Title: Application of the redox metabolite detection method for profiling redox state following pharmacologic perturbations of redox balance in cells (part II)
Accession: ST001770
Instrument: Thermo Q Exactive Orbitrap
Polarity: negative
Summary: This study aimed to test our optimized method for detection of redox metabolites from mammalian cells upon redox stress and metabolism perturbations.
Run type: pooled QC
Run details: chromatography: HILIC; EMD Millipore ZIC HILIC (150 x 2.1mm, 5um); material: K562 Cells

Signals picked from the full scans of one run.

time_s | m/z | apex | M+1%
667 | 567.940 | 3.4e4 | -
667 | 127.004 | 3.2e4 | -
667 | 723.916 | 2.8e4 | -
667 | 583.917 | 2.7e4 | -
667 | 345.438 | 2.3e4 | -
668 | 426.023 | 1.5e5 | 16
668 | 402.996 | 9.6e4 | -
669 | 549.939 | 2.0e5 | 25
669 | 189.052 | 1.1e5 | -
669 | 319.044 | 9.9e4 | -
669 | 289.116 | 7.4e4 | -
669 | 194.947 | 7.3e4 | -
669 | 348.956 | 5.5e4 | -
669 | 341.052 | 3.4e4 | -
669 | 187.061 | 2.5e4 | -
670 | 647.919 | 9.2e4 | 22
670 | 543.936 | 3.6e4 | -
670 | 392.905 | 2.8e4 | -
671 | 134.047 | 2.2e5 | -
671 | 216.929 | 1.4e5 | -
671 | 625.937 | 1.3e5 | -
671 | 571.923 | 6.7e4 | -
671 | 176.936 | 5.3e4 | -
671 | 152.989 | 2.4e4 | -
671 | 178.051 | 2.2e4 | -
672 | 346.057 | 1.0e5 | 12
672 | 314.906 | 3.3e4 | -
673 | 78.959 | 2.2e5 | -
673 | 238.898 | 4.5e4 | -
673 | 565.919 | 3.5e4 | -
673 | 745.897 | 2.9e4 | -
673 | 286.013 | 2.9e4 | -
673 | 587.938 | 2.7e4 | -
675 | 96.978 | 4.9e4 | -
675 | 165.012 | 3.8e4 | -
675 | 136.041 | 3.6e4 | -
675 | 112.988 | 2.9e4 | -
675 | 111.045 | 2.3e4 | -
675 | 74.025 | 2.3e4 | -
675 | 173.046 | 2.1e4 | -
678 | 132.030 | 1.0e5 | -
678 | 175.036 | 8.8e4 | -
678 | 260.892 | 6.6e4 | -
678 | 174.947 | 6.4e4 | -
678 | 141.092 | 3.5e4 | -
678 | 116.072 | 3.1e4 | -
678 | 325.066 | 3.0e4 | -
678 | 545.040 | 2.6e4 | -
678 | 119.035 | 2.5e4 | -
678 | 88.040 | 2.4e4 | -
679 | 357.000 | 3.0e4 | -
680 | 285.073 | 9.5e4 | 14
680 | 447.064 | 8.0e4 | 24
680 | 481.001 | 3.7e4 | -
680 | 265.148 | 2.7e4 | -
680 | 166.051 | 2.3e4 | -
680 | 177.029 | 2.2e4 | -
681 | 373.101 | 2.6e4 | -
682 | 241.012 | 6.6e4 | -
682 | 378.982 | 3.3e4 | -
682 | 469.046 | 3.0e4 | -
684 | 136.962 | 6.2e4 | -
684 | 308.058 | 3.4e4 | -
684 | 349.055 | 2.4e4 | -
686 | 118.952 | 1.3e5 | -
686 | 152.927 | 8.2e4 | -
686 | 198.924 | 5.6e4 | -
686 | 159.066 | 2.8e4 | -
686 | 242.914 | 2.5e4 | -
688 | 440.133 | 3.7e4 | -
689 | 300.885 | 4.1e4 | -
689 | 221.119 | 3.8e4 | -
689 | 744.088 | 2.9e4 | -
689 | 264.896 | 2.4e4 | -
689 | 167.058 | 2.4e4 | -
689 | 244.906 | 2.3e4 | -
689 | 207.103 | 2.2e4 | -
689 | 114.020 | 2.2e4 | -
691 | 402.012 | 3.0e4 | -
691 | 196.929 | 2.9e4 | -
691 | 261.949 | 2.5e4 | -
691 | 180.952 | 2.2e4 | -
692 | 316.850 | 2.5e4 | -
693 | 224.916 | 1.6e5 | -
693 | 220.900 | 6.9e4 | -
693 | 258.892 | 6.1e4 | -
693 | 300.873 | 3.2e4 | -
693 | 232.900 | 3.0e4 | -
693 | 142.963 | 2.9e4 | -
693 | 143.035 | 2.7e4 | -
693 | 149.010 | 2.5e4 | -
693 | 184.968 | 2.5e4 | -
693 | 100.040 | 2.5e4 | -
693 | 126.031 | 2.4e4 | -
693 | 187.061 | 2.2e4 | -
694 | 280.906 | 3.6e4 | -
695 | 100.986 | 2.4e5 | -
695 | 176.942 | 1.4e5 | -
695 | 158.944 | 1.4e5 | -
695 | 192.920 | 1.0e5 | -
